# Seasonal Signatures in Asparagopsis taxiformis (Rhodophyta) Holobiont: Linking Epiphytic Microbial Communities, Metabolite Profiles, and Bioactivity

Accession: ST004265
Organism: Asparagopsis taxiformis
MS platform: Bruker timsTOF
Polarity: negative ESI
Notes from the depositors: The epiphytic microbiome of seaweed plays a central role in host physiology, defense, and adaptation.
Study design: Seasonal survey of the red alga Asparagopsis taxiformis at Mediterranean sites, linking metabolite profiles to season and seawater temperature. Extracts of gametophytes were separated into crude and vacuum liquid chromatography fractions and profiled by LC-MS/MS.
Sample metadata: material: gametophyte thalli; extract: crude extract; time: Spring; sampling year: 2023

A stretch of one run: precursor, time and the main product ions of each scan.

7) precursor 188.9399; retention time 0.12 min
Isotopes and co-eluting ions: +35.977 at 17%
peak 126.9059 100

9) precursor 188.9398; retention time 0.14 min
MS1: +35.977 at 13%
peak 126.9056 100;
peak 126.9416 70

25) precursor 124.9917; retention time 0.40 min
peak 106.9809 27;
peak 124.9917 100

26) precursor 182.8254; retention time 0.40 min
peak 152.9841 100

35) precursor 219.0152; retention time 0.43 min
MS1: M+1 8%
peak 100.9859 100

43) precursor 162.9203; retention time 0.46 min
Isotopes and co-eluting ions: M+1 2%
peak 162.9628 100

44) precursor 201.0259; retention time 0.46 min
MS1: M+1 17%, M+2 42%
peak 118.9699 100

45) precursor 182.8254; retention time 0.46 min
peak 124.9917 10;
peak 182.8253 100

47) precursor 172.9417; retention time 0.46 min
peak 126.8959 48;
peak 128.0723 14;
peak 128.8934 100;
peak 170.8473 16

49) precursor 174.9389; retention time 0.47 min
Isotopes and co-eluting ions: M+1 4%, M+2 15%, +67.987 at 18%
peak 130.8908 100

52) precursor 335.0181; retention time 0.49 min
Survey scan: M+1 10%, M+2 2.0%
peak 138.8765 26;
peak 154.9308 16;
peak 172.8427 100;
peak 181.0018 17;
peak 198.7939 17;
peak 214.8343 19

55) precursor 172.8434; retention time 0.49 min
peak 102.9880 2;
peak 105.5768 2;
peak 110.9409 3;
peak 126.8956 57;
peak 128.8932 100;
peak 129.8051 3;
peak 129.8982 5;
peak 130.8906 16;
peak 131.0454 4;
peak 155.9516 4;
peak 170.8325 3;
peak 170.8445 16;
peak 170.8901 2;
peak 172.8434 67

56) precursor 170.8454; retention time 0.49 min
peak 126.8954 85;
peak 128.0734 2;
peak 128.8939 100;
peak 129.8951 3;
peak 154.9291 3;
peak 170.8455 46

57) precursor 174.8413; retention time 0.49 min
peak 116.1109 3;
peak 126.9038 2;
peak 128.0716 3;
peak 128.8937 100;
peak 129.0753 2;
peak 130.8910 34;
peak 154.9327 6;
peak 155.0437 2;
peak 172.8431 59;
peak 172.8849 3;
peak 174.8412 24

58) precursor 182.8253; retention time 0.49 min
peak 124.9906 35;
peak 135.9329 7;
peak 182.8258 100

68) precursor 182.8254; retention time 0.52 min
peak 124.9910 10;
peak 124.9950 9;
peak 182.8259 100

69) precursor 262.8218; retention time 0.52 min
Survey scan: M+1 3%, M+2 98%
peak 126.9053 100;
peak 218.8318 46;
peak 220.8293 7

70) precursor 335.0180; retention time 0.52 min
peak 126.9054 100;
peak 154.9337 10;
peak 165.8938 10;
peak 170.8457 29;
peak 172.8431 14;
peak 196.8858 12;
peak 198.7995 13;
peak 198.8853 18;
peak 200.8211 11;
peak 216.8317 16;
peak 253.0916 40;
peak 275.0632 22;
peak 277.0591 14;
peak 332.7332 29

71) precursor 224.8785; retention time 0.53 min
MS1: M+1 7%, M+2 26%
peak 100.7599 98;
peak 100.9799 100

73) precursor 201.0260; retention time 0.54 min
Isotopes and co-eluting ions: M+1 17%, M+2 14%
peak 113.0458 100;
peak 114.0477 12;
peak 118.9142 14;
peak 123.0103 18;
peak 157.0354 92;
peak 158.0371 19

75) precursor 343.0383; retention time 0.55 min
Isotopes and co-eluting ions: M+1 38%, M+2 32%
peak 126.9050 48;
peak 180.8267 6;
peak 182.8242 7;
peak 200.8234 5;
peak 201.0262 100;
peak 202.0283 13;
peak 242.8349 10

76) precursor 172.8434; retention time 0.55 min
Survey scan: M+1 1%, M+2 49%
peak 128.8939 86;
peak 130.0878 39;
peak 172.8432 100

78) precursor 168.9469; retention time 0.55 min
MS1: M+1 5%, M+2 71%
peak 168.9480 100

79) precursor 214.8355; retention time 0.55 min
peak 170.8454 53;
peak 172.8435 100

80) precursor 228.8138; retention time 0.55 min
peak 101.0110 4;
peak 102.0565 3;
peak 124.9914 23;
peak 125.9926 5;
peak 126.9052 100;
peak 126.9876 4;
peak 130.9985 3;
peak 144.9991 3;
peak 146.0454 3;
peak 159.0147 3;
peak 168.0275 3;
peak 168.9450 3;
peak 227.2026 3;
peak 228.8141 26

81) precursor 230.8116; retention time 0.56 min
peak 115.0237 7;
peak 126.9051 100;
peak 152.0401 9;
peak 170.9416 6;
peak 230.8111 25

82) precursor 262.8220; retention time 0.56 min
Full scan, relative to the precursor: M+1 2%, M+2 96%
peak 126.9054 100;
peak 218.8315 43;
peak 220.8315 7

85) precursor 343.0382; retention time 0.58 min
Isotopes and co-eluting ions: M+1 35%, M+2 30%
peak 126.9052 50;
peak 157.0366 9;
peak 158.0360 7;
peak 182.8275 6;
peak 201.0264 100;
peak 202.0284 22;
peak 203.0250 7;
peak 206.9646 5

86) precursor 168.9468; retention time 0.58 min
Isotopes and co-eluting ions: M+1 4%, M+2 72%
peak 168.9463 100

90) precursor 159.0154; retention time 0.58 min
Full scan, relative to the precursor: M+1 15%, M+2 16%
peak 115.0249 100

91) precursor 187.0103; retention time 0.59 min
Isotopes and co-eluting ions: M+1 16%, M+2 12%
peak 113.0230 37;
peak 141.0051 100;
peak 143.0195 54;
peak 144.0193 45;
peak 153.9961 37

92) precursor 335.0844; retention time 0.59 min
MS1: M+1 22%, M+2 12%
peak 119.0317 57;
peak 126.7825 43;
peak 126.9054 100

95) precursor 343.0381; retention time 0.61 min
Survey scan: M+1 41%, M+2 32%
peak 118.9127 6;
peak 126.9051 49;
peak 154.8773 6;
peak 157.0347 20;
peak 158.0351 6;
peak 201.0255 100;
peak 202.0264 22;
peak 203.0316 6

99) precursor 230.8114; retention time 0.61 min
peak 126.9051 100;
peak 170.9436 9;
peak 230.8113 27

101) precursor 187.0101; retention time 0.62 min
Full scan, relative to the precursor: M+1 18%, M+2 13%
peak 119.0484 40;
peak 126.9043 64;
peak 141.0065 41;
peak 143.0207 100

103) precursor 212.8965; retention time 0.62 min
peak 126.9052 24;
peak 152.0446 14;
peak 170.8463 100

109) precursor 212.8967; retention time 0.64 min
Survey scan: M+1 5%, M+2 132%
peak 126.9042 25;
peak 170.8455 100

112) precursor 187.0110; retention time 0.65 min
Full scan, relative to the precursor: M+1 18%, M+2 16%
peak 126.9057 100;
peak 141.0041 30;
peak 143.0201 49;
peak 159.0171 50

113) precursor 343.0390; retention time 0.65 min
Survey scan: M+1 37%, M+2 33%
peak 126.9051 72;
peak 157.0358 15;
peak 201.0259 100;
peak 202.0289 28

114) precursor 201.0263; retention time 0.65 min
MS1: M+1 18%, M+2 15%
peak 113.0462 35;
peak 120.9117 24;
peak 157.0355 100

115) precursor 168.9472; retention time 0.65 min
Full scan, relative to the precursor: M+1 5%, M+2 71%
peak 168.9482 100

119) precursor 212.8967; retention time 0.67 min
peak 126.9070 37;
peak 170.8475 100;
peak 212.8946 69

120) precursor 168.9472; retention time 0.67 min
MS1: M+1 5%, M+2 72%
peak 168.9474 100

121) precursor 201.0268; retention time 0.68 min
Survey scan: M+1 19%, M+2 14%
peak 113.0463 42;
peak 157.0354 100

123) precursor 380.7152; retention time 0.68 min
peak 126.9055 100;
peak 380.7163 13

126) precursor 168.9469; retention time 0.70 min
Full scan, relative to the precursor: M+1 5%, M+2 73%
peak 168.9476 100

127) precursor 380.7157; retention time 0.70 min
peak 126.9055 100;
peak 380.7156 14

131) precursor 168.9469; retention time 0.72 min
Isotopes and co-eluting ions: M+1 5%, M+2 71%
peak 168.9459 100

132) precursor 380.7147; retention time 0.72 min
peak 126.9053 100;
peak 380.7144 14

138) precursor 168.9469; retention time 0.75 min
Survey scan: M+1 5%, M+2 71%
peak 168.9454 100

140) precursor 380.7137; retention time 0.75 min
peak 126.9054 100;
peak 380.7155 16

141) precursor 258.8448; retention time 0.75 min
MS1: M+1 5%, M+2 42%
peak 173.4264 100

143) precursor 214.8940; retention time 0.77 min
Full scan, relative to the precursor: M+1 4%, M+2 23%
peak 170.8448 100

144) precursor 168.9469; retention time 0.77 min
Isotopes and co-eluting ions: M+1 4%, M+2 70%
peak 168.9462 100

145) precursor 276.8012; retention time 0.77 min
peak 126.9047 100;
peak 198.8401 6;
peak 276.8000 61

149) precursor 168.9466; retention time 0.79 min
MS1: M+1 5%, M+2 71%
peak 168.9476 100

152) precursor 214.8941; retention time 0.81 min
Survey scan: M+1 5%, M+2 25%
peak 170.8461 52;
peak 214.8931 100

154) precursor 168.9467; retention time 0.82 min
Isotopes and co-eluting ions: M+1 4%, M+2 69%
peak 168.9473 100

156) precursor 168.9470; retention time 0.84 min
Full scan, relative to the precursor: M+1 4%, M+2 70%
peak 109.9339 75;
peak 168.9460 100

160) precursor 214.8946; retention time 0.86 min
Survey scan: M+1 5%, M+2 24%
peak 170.8447 100;
peak 214.8954 78

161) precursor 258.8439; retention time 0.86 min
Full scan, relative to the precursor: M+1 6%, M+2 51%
peak 118.9141 100

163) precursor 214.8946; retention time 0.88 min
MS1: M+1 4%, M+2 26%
peak 170.8463 100

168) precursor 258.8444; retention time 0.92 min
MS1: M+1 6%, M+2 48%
peak 237.9083 87;
peak 258.8435 100

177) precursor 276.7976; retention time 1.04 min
peak 126.9049 100;
peak 276.8008 57

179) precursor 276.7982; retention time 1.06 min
peak 126.9054 100;
peak 200.9160 4;
peak 276.7997 60

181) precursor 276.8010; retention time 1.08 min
peak 126.9049 100;
peak 191.4287 4;
peak 276.7997 25

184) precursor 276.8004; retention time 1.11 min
peak 126.9051 100;
peak 276.8007 52

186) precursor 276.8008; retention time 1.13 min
peak 126.9056 100;
peak 276.7995 48

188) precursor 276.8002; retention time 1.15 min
peak 126.9055 100;
peak 276.8005 38

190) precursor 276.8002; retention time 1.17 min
peak 126.9055 100;
peak 230.9310 4;
peak 276.7993 36

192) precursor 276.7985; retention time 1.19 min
peak 126.9047 100;
peak 276.7996 76

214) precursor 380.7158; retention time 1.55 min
peak 126.9053 100;
peak 256.9789 4;
peak 335.3749 4;
peak 380.7111 8

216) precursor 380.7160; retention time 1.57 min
peak 126.9054 100;
peak 294.8908 4;
peak 380.7157 9

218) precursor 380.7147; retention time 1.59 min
peak 126.9053 100;
peak 253.8121 3;
peak 380.7150 17

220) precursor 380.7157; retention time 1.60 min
peak 126.9056 100;
peak 380.7158 24

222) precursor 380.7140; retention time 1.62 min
peak 126.9054 100;
peak 200.9875 4;
peak 380.7163 12

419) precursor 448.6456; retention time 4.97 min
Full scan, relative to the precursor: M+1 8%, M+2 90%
peak 248.7588 100

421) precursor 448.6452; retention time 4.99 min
peak 126.9058 100

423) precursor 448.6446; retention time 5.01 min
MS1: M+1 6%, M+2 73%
peak 126.9050 100

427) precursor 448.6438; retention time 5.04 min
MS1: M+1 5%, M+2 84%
peak 126.9045 100

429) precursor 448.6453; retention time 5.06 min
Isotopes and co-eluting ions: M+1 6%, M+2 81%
peak 434.8402 100

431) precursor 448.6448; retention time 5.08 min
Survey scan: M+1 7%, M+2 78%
peak 366.7166 100

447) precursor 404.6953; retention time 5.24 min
peak 158.8438 95;
peak 226.0873 100

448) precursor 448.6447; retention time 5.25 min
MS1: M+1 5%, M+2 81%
peak 126.9059 100

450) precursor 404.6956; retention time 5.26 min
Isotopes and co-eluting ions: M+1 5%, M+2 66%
peak 350.8640 100

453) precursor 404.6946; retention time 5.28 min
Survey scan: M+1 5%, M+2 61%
peak 160.8445 100

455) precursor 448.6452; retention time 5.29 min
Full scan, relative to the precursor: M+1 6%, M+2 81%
peak 160.8418 100

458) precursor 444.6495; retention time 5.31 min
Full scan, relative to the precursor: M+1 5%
peak 366.7199 100

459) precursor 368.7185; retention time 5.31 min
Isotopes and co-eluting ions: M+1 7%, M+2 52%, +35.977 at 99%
peak 100.9859 100

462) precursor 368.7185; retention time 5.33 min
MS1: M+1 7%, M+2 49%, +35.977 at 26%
peak 126.9047 100

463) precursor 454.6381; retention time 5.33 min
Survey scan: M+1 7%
peak 126.9058 100
